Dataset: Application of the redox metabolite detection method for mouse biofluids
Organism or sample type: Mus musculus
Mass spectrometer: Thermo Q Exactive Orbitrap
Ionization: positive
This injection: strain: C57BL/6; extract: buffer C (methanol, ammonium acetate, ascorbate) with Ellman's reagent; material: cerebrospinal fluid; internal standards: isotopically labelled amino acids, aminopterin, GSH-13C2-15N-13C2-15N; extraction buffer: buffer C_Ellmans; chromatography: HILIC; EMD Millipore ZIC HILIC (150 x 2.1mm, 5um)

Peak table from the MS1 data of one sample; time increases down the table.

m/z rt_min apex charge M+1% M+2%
99.055 12.16 2.2e4 - - -
122.096 12.16 2.2e4 - - -
217.107 12.16 2.1e4 - - -
169.086 12.16 2.1e4 - - -
175.112 12.16 2.0e4 - - -
185.092 12.16 1.7e4 - - -
318.967 12.20 1.1e5 - - -
283.957 12.20 1.1e5 - - -
345.050 12.20 7.3e4 - - -
232.042 12.20 6.3e4 - - -
304.023 12.20 6.1e4 - - -
301.955 12.20 5.9e4 - - -
483.973 12.20 5.6e4 - - -
384.938 12.20 3.8e4 - - -
174.998 12.20 3.5e4 - - -
194.154 12.20 2.8e4 - - -
435.979 12.20 2.4e4 - - -
128.071 12.20 2.2e4 - - -
142.948 12.23 8.2e4 - - -
322.034 12.23 7.3e4 - - -
296.985 12.23 6.0e4 - - -
359.079 12.23 4.5e4 - - -
498.916 12.23 3.4e4 - - -
295.951 12.23 3.3e4 - - -
600.004 12.23 3.2e4 - - -
179.064 12.23 3.2e4 - - -
115.123 12.23 3.0e4 - - -
758.219 12.23 2.8e4 - - -
163.079 12.23 2.8e4 - - -
421.321 12.23 2.7e4 - - -
138.055 12.23 2.7e4 - - -
265.947 12.23 2.4e4 - - -
172.141 12.23 2.2e4 - - -
361.027 12.23 2.2e4 - - -
181.122 12.23 2.1e4 - - -
196.105 12.23 2.1e4 - - -
277.179 12.23 2.0e4 - - -
375.223 12.23 2.0e4 - - -
168.138 12.23 1.9e4 - - -
261.121 12.27 4.1e4 - - -
343.912 12.27 3.4e4 - - -
383.904 12.27 3.2e4 - - -
174.040 12.27 2.7e4 - - -
101.060 12.27 2.4e4 - - -
457.157 12.27 2.0e4 - - -
140.126 12.27 2.0e4 - - -
434.140 12.31 4.4e4 - - -
362.210 12.31 2.4e4 - - -
118.068 12.34 2.5e4 - - -
685.201 12.34 2.2e4 - - -
158.117 12.34 2.0e4 - - -
415.042 12.38 4.6e4 - - -
218.988 12.38 4.5e4 - - -
166.064 12.38 2.9e4 - - -
237.169 12.38 2.7e4 - - -
304.299 12.38 2.5e4 - - -
220.133 12.38 2.4e4 - - -
234.148 12.38 2.2e4 - - -
220.182 12.38 2.2e4 - - -
203.143 12.38 2.0e4 - - -
280.162 12.38 1.9e4 - - -
214.032 12.42 7.8e4 - - -
252.159 12.42 4.1e4 - - -
425.287 12.42 3.8e4 - - -
570.456 12.42 3.7e4 - - -
177.039 12.42 3.7e4 - - -
141.139 12.42 3.5e4 - - -
178.123 12.42 3.5e4 - - -
380.336 12.42 3.3e4 - - -
221.003 12.42 3.2e4 - - -
424.363 12.42 3.1e4 - - -
233.174 12.42 3.1e4 - - -
573.491 12.42 3.0e4 - - -
109.101 12.42 3.0e4 - - -
138.091 12.42 2.8e4 - - -
107.070 12.42 2.6e4 - - -
129.066 12.42 2.6e4 - - -
614.482 12.42 2.6e4 - - -
202.068 12.42 2.4e4 - - -
99.055 12.42 2.3e4 - - -
364.136 12.42 2.3e4 - - -
197.017 12.42 2.2e4 - - -
122.096 12.42 1.9e4 - - -
156.987 12.42 1.8e4 - - -
444.331 12.45 3.3e4 - - -
230.175 12.45 2.4e4 - - -
146.165 12.45 2.2e4 - - -
150.120 12.45 2.1e4 - - -
166.046 12.45 2.1e4 - - -
185.092 12.45 1.8e4 - - -
87.092 12.45 1.8e4 - - -
124.040 12.49 4.1e4 - - -
493.349 12.49 4.0e4 - - -
98.984 12.49 4.0e4 - - -
157.122 12.49 2.7e4 - - -
122.060 12.49 2.6e4 - - -
116.107 12.49 2.4e4 - - -
309.226 12.49 2.4e4 - - -
137.984 12.49 2.4e4 - - -
190.050 12.49 2.3e4 - - -
